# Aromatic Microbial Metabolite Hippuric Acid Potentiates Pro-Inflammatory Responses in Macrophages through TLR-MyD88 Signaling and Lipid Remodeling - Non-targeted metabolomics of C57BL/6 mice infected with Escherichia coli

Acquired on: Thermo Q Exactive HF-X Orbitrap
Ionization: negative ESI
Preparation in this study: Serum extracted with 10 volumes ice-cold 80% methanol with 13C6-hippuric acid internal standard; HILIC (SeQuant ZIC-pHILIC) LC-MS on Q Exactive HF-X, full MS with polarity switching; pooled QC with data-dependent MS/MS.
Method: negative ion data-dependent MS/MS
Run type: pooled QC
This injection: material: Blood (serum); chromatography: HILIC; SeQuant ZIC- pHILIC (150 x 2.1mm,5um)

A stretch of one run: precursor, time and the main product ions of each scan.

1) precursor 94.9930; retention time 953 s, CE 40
76.970/100
78.959/14
94.992/10

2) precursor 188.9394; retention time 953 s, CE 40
56.996/73
59.985/17
75.109/3
78.959/5
82.975/4
188.940/100

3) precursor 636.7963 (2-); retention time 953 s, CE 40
91.409/4
156.946/7
169.538/5
174.956/9
178.928/19
186.320/5
196.939/49
279.224/5
280.878/24
296.894/8
398.853/30
416.867/87
443.379/5
618.773/14
636.794/100

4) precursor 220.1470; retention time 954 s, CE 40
55.044/2
55.047/1
78.959/3
148.053/6
168.974/2
205.124/29
220.147/100

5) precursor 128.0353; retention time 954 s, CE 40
71.868/32
79.576/37
99.744/37
124.135/40
128.035/100

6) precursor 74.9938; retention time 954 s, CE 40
56.518/5
59.769/5
59.967/60
74.990/24
74.994/100

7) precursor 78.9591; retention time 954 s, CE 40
78.919/1
78.959/100

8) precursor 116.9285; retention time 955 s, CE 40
56.024/5
57.456/6
75.199/5
100.926/100

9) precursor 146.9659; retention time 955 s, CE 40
61.988/100
64.886/54
93.291/58
96.773/55

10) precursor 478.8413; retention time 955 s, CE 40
52.634/18
57.146/16
76.980/39
78.959/100
290.379/18

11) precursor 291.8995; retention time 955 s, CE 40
76.980/100
78.959/81
87.059/69
112.024/71
140.865/76
225.121/73
269.906/97

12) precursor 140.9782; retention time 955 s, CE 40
56.517/60
68.943/65
74.994/100
113.526/63

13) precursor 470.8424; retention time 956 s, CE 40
57.913/19
148.178/19
217.131/18
314.858/19
426.341/22
470.841/100

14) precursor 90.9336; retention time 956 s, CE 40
59.967/7
74.991/100
75.962/2
90.934/31

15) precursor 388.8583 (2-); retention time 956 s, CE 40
76.980/88
78.959/33
226.923/36
226.945/46
304.261/48
346.867/44
366.864/99
388.854/100

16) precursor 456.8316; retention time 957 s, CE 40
76.980/68
120.161/54
274.285/62
304.249/100
395.679/60
444.342/58

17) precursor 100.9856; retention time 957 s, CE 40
50.164/12
56.996/100
60.993/42
65.272/13

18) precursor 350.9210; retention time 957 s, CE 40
62.953/3
62.964/4
76.980/35
78.959/54
98.123/3
138.911/5
156.946/77
174.957/100
244.874/8
302.883/3
306.896/4
342.307/5

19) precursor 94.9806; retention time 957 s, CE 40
50.380/5
75.275/4
75.291/4
76.970/4
77.970/100
78.959/9

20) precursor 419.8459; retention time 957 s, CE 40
76.980/55
77.875/12
141.058/12
146.115/12
304.261/19
355.125/14
399.850/100
419.847/38

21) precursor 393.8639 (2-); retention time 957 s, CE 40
65.674/8
76.980/39
78.959/16
109.709/9
112.323/7
188.557/9
188.940/19
191.901/9
227.160/16
304.267/17
373.867/100
393.863/26

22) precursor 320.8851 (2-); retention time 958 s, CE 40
50.747/2
61.141/3
69.310/3
76.980/28
78.959/31
94.523/3
101.725/2
116.972/5
134.983/4
180.388/2
188.940/3
231.186/3
242.882/3
255.893/2
260.893/38
264.909/3
297.005/3
298.866/4
298.906/100
320.887/50
338.899/18
342.894/9
364.877/8
597.775/3

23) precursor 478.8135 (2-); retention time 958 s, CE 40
76.980/47
77.958/10
78.959/37
82.803/13
107.276/10
153.082/11
218.307/11
261.127/12
264.924/11
277.558/12
478.814/100

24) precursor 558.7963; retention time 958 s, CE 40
76.980/33
118.139/31
304.254/71
378.136/31
544.456/32
558.794/100

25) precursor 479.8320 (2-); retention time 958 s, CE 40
69.445/6
76.980/7
188.939/10
228.051/12
228.074/6
269.983/7
304.255/14
350.307/6
412.041/7
447.675/8
474.521/8
479.833/100

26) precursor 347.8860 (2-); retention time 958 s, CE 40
50.883/3
56.996/11
59.985/3
64.527/3
92.929/3
121.017/3
188.939/100
198.955/3
206.950/8
226.778/6
245.622/3
294.904/49
294.937/5
304.246/7
304.282/4
312.915/6
342.483/4
347.885/9
357.306/3
400.868/39
506.829/4

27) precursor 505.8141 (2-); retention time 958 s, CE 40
75.282/10
76.980/17
109.556/10
123.551/10
136.703/11
225.445/13
226.973/11
226.995/25
291.460/11
304.265/18
382.826/12
388.283/12
505.814/100
665.341/11

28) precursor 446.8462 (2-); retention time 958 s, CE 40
64.414/7
76.980/19
77.615/7
83.374/7
87.071/6
91.553/8
166.922/9
188.939/9
227.810/11
304.247/11
306.478/9
369.291/7
377.976/9
426.850/100
445.158/8
446.845/23

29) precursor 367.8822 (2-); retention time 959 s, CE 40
51.455/4
54.444/4
55.651/5
56.996/6
67.302/5
125.880/4
139.623/5
166.440/5
188.940/100
206.950/9
227.801/9
227.824/9
228.932/6
229.946/5
264.711/6
294.904/60
300.828/5
304.271/8
312.919/6
334.897/20
347.887/18
400.868/51
506.835/7

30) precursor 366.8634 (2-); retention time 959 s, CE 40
57.041/18
64.448/17
76.980/100
78.959/29
80.581/15
122.377/16
158.669/19
226.439/39
226.462/21
251.490/17
301.878/18
304.257/49
346.870/98
366.863/69
388.861/32
578.746/19

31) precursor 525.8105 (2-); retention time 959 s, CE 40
76.980/40
137.512/15
347.591/15
505.815/100
525.807/30

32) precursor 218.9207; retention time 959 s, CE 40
76.980/7
78.959/100
203.144/1
218.922/1

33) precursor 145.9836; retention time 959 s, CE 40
58.854/78
75.597/94
75.870/97
81.281/90
142.117/100

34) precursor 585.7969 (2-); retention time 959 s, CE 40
93.327/8
117.476/8
141.010/8
148.457/8
158.973/8
188.740/9
188.939/12
226.831/16
304.244/10
509.122/8
585.797/100
632.986/10
1146.194/10

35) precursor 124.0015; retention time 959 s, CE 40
54.078/39
55.093/40
76.600/49
78.959/100
118.212/48
119.407/50
120.573/51

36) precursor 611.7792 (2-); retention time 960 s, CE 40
121.267/21
304.248/68
304.284/24
314.893/19
611.779/100
893.867/20
1143.651/23

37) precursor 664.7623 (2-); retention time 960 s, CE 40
117.303/4
137.825/3
312.189/4
491.816/5
543.007/4
597.779/4
629.778/5
630.461/4
664.761/100
1083.691/4

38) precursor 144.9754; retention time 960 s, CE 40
62.544/97
62.944/98
119.890/100

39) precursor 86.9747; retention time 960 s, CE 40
76.980/1
78.959/100

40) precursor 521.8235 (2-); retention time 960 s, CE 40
81.032/30
86.024/35
119.718/41
134.527/32
226.094/80
304.266/100
318.762/33
479.833/97
493.561/33
499.829/97
521.818/62
661.246/41
